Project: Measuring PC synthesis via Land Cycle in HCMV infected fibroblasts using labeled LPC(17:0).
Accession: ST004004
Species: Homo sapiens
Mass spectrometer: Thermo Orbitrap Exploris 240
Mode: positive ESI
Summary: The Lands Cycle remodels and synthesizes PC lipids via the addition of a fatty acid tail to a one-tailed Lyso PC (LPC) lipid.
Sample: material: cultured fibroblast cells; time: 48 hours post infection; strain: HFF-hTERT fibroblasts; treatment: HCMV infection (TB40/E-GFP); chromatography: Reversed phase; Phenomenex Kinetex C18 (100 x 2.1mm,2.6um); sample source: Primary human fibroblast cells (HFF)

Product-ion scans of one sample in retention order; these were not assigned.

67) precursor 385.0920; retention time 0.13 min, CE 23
385.0913(999)
98.2958(157)
373.8371(151)
50.2967(146)
68.2739(135)
103.2596(127)
109.4465(127)
180.3746(125)

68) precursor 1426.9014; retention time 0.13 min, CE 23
373.2289(999)
364.2287(938)
385.0400(930)
644.9100(906)
402.1942(837)
227.1425(817)
164.1941(812)
305.0480(764)
202.7803(760)

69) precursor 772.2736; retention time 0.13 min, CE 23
295.1030(999)
369.1239(916)
485.7054(601)
394.4379(527)
124.1593(500)
103.8847(490)
169.0549(467)
113.0881(433)

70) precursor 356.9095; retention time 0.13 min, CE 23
287.0070(999)
93.0549(430)
318.1536(399)
190.1436(356)
158.9242(342)
91.0571(340)
158.9847(335)

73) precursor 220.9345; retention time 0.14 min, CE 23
90.9767(999)
88.9782(336)

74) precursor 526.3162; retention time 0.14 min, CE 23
359.2754(999)
368.0927(974)
117.9027(961)
331.2068(939)
263.0622(871)

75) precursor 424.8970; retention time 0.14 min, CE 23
94.9492(999)
86.1121(924)
53.9905(880)
375.2496(876)
80.0436(847)
56.8929(819)

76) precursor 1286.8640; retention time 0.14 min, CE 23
1099.8956(999)
1071.8475(873)
685.8931(863)
244.0802(843)
555.6790(778)
237.8793(736)
232.1286(719)

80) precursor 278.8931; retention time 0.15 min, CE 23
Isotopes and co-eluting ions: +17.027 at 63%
149.9992(999)
101.8695(950)
62.0268(879)
67.9944(872)
116.0317(805)
120.9108(783)

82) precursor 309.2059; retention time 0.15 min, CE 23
102.9696(999)
107.9651(921)
101.9909(891)
52.9077(821)
205.0233(814)
216.1665(722)

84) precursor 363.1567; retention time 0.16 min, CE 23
363.1570(999)
68.6882(248)
92.9844(236)
167.5888(225)
149.7473(221)
85.4013(211)
117.1099(210)
61.2871(210)

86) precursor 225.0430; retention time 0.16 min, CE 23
225.0433(999)
150.0443(347)
90.1069(343)
208.0531(331)

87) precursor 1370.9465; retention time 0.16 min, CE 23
902.2899(999)
549.7084(871)
460.5803(855)
245.5854(821)
188.8703(735)

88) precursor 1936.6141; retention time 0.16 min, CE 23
250.9444(999)
392.2531(940)
1683.8396(851)
380.3475(845)
391.3936(844)
378.5197(837)
228.6313(836)
417.7120(820)
158.3904(816)
258.7212(806)
275.1131(802)
484.2188(776)
422.6412(769)

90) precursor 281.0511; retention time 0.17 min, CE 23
281.0513(999)
105.9447(481)
54.0441(470)
51.9175(470)

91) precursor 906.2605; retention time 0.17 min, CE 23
585.8472(999)
371.2719(974)
761.9391(911)
139.0002(844)
404.7296(808)

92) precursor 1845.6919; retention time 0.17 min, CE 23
1097.1888(999)
1336.8756(913)
680.1377(892)
1721.7046(820)
218.4474(769)
371.7321(732)

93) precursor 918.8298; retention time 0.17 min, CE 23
724.6093(999)
467.0542(780)
188.9181(740)
326.3881(739)
579.8326(724)

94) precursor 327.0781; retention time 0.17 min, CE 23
327.0782(999)
52.1985(377)
96.6350(369)
62.2077(362)
121.5004(353)
137.5443(344)
85.7910(330)
73.3258(326)
219.6641(316)
248.3913(311)
50.5121(307)
55.5097(307)
130.6205(301)
121.6055(298)
63.1002(286)
67.5858(281)

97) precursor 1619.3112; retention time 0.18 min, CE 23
190.0054(999)
1474.2900(994)
1142.8264(993)
179.0195(983)
281.3051(966)
204.1311(922)
825.6279(892)
173.7563(861)
287.4679(831)
294.6660(819)

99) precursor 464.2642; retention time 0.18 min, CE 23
254.3068(999)
75.0607(992)
427.8751(969)
102.8753(950)
54.0177(919)
320.0146(911)
122.0067(861)
457.8890(860)
142.9090(859)

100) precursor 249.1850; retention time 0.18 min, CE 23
249.1849(999)
55.6079(271)
233.5909(251)
71.6570(238)
91.6679(230)
117.2673(230)
52.1959(229)
54.3700(227)
235.5474(227)
99.7016(223)
173.2663(210)
134.5753(202)

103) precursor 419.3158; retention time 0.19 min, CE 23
56.8232(999)
246.6794(949)
307.1943(921)
58.7292(900)
50.2200(823)
295.9362(794)

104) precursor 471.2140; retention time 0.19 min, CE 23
471.2150(999)
260.0451(237)
174.1498(227)
152.0971(196)

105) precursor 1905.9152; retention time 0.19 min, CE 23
277.4679(999)
1096.9259(947)
623.3093(946)
205.6130(937)
219.0363(897)
471.8166(886)
327.4987(878)
300.2462(844)
1326.6326(844)
210.3115(840)
188.2670(828)
794.5694(825)

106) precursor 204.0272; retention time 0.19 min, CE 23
204.0272(999)
156.8892(186)
88.9783(165)
197.8487(141)

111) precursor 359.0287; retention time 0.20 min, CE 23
359.0258(999)
318.7621(998)
295.6978(931)

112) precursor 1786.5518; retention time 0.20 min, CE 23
188.7196(999)
964.0583(891)
286.3688(879)
1215.5953(878)
833.6033(840)
200.8337(835)
1361.5903(823)
1567.6075(800)
932.9399(799)
1135.9952(782)
201.4714(722)

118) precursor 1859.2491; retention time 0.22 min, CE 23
1360.4923(999)
690.8687(933)
162.7070(863)
226.6398(856)
1166.0422(821)
1048.9917(819)
214.7027(777)
156.1891(773)
254.7816(769)
423.3035(762)

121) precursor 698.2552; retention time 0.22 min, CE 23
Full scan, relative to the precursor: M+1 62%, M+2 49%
369.1228(999)
221.0845(796)
295.1035(601)
239.0950(435)
403.7737(430)
153.9271(377)
165.2153(353)

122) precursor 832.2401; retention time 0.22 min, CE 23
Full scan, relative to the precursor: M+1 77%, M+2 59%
355.0699(999)
299.0627(238)
415.0367(228)
239.0949(165)
429.0895(164)
221.0850(128)
359.0282(119)
281.0518(109)
503.1058(106)
663.5287(88)
689.7556(82)
140.8683(82)
588.6519(81)
200.9088(77)
519.9396(76)
653.4020(71)
343.2953(71)
236.8490(66)

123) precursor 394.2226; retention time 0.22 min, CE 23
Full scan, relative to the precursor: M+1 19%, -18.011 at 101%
275.0174(999)
101.0151(937)
88.9780(916)
73.0899(835)
76.9886(742)

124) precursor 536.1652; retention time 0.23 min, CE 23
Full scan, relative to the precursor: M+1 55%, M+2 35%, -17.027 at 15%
299.0616(999)
415.0368(424)
359.0278(322)
503.1060(294)
281.0514(272)
148.1407(270)
149.0716(253)
471.7499(252)
135.8788(238)
486.1242(216)

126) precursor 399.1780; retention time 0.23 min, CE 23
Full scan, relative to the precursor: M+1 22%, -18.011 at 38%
399.1779(999)
314.1403(33)
287.1303(31)
50.0102(31)
166.1611(30)
290.0309(26)

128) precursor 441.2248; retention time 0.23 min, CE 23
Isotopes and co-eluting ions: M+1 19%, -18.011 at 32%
441.2244(999)
261.1508(50)
86.8888(44)

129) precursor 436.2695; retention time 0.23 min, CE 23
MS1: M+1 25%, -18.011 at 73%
379.8479(999)
88.9783(965)
108.0968(882)
243.9206(841)
299.9245(835)
343.7582(803)
74.9491(801)
237.2176(778)

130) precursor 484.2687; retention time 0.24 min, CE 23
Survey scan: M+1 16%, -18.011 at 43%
484.2741(999)
253.2199(356)
373.3121(345)
196.9328(340)
469.1930(335)
270.0077(325)
57.8995(323)

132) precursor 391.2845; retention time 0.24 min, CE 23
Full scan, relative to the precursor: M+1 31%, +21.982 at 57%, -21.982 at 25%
79.9631(999)
301.0163(917)
323.3024(900)
260.7542(824)

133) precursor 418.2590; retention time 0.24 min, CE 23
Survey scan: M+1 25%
90.9768(999)
159.8223(873)
407.7485(814)
120.8949(788)
351.2382(778)
225.0065(759)
231.0550(733)
64.0539(713)
188.1525(659)
203.0357(648)

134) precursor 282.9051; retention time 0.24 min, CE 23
53.6917(999)
59.3197(871)
54.5293(849)
126.2434(824)
153.3623(722)
258.9815(687)

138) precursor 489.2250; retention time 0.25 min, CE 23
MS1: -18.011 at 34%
489.2247(999)
190.7835(90)
158.1823(88)
444.3271(68)

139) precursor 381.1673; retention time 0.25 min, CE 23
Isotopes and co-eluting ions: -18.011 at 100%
381.1671(999)
250.5459(84)
150.6738(75)
60.6828(71)
346.5051(69)
375.1421(69)
71.2087(67)
84.7971(66)
59.0851(64)
140.7563(62)
111.3482(60)
85.4330(60)

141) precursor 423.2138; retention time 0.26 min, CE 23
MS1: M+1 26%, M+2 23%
423.2142(999)
213.8930(91)
171.9915(89)
281.7680(85)
254.1943(80)
275.0974(79)

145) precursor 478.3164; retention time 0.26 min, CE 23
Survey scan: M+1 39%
170.9470(999)
153.1018(845)
106.9461(799)
102.0625(794)

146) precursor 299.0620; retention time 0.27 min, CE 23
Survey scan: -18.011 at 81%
299.0622(999)
67.0646(756)
101.1244(639)
193.1782(614)

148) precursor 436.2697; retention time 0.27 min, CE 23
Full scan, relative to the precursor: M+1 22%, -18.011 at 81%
188.1946(999)
418.6715(930)
354.2822(894)
285.8095(828)

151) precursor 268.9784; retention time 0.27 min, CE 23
78.0216(999)
57.0162(867)
110.1261(800)
169.1652(771)

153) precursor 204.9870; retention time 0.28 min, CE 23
204.9873(999)
74.0824(108)
120.0255(96)
151.8575(93)
168.1141(90)

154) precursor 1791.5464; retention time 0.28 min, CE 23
804.5787(999)
335.7979(931)
1247.9136(913)
886.0695(895)
790.7271(858)
1424.3483(840)
164.4629(839)
1189.7594(797)
1493.1960(774)
1258.5574(762)
186.0096(738)
265.0637(720)
408.3450(707)
693.1061(705)
193.3616(670)

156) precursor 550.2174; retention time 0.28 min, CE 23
400.0179(999)
177.8399(929)
529.6326(835)
117.0948(757)

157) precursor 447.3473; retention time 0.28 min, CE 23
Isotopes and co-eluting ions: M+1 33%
429.1440(999)
88.9785(899)
177.2115(868)
66.0691(766)
52.0789(722)

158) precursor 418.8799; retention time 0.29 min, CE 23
145.9986(999)
82.9316(992)
404.3124(960)
239.2724(921)

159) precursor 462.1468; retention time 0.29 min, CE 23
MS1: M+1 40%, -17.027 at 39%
202.0656(999)
219.1461(781)
154.0083(670)
253.2312(643)
280.8617(615)
75.0942(590)
80.0767(569)
88.0210(553)
147.0033(547)

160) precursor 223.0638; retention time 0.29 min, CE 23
223.0637(999)
77.1022(143)
99.8838(131)
146.8119(128)

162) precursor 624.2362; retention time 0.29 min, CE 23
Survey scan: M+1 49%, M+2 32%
88.9781(999)
599.3582(922)
239.0962(919)
382.8665(849)
105.9107(812)
376.4093(808)
296.1380(794)
268.7258(785)
337.9038(782)
393.7711(760)
104.8628(755)
96.0450(711)

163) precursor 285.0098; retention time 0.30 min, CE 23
222.9900(999)
199.2407(960)
70.0930(901)
130.0460(860)

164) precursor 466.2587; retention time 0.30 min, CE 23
268.1321(999)
161.1068(822)
66.8917(788)
186.0182(767)

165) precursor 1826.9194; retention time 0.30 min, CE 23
473.3692(999)
1287.0221(992)
430.8853(929)
183.2028(916)
221.2590(897)
484.7628(885)
233.5019(884)
307.5700(876)
389.3947(873)
658.2820(870)
230.6968(832)
320.8105(800)
330.2458(766)
156.1032(757)
381.5792(743)

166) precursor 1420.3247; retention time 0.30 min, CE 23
626.5616(999)
272.3294(982)
531.3779(936)
543.9301(916)

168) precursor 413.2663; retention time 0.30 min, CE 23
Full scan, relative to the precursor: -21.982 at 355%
413.2661(999)
203.0856(912)
219.9589(203)
217.8628(190)
58.9488(189)
214.0210(186)
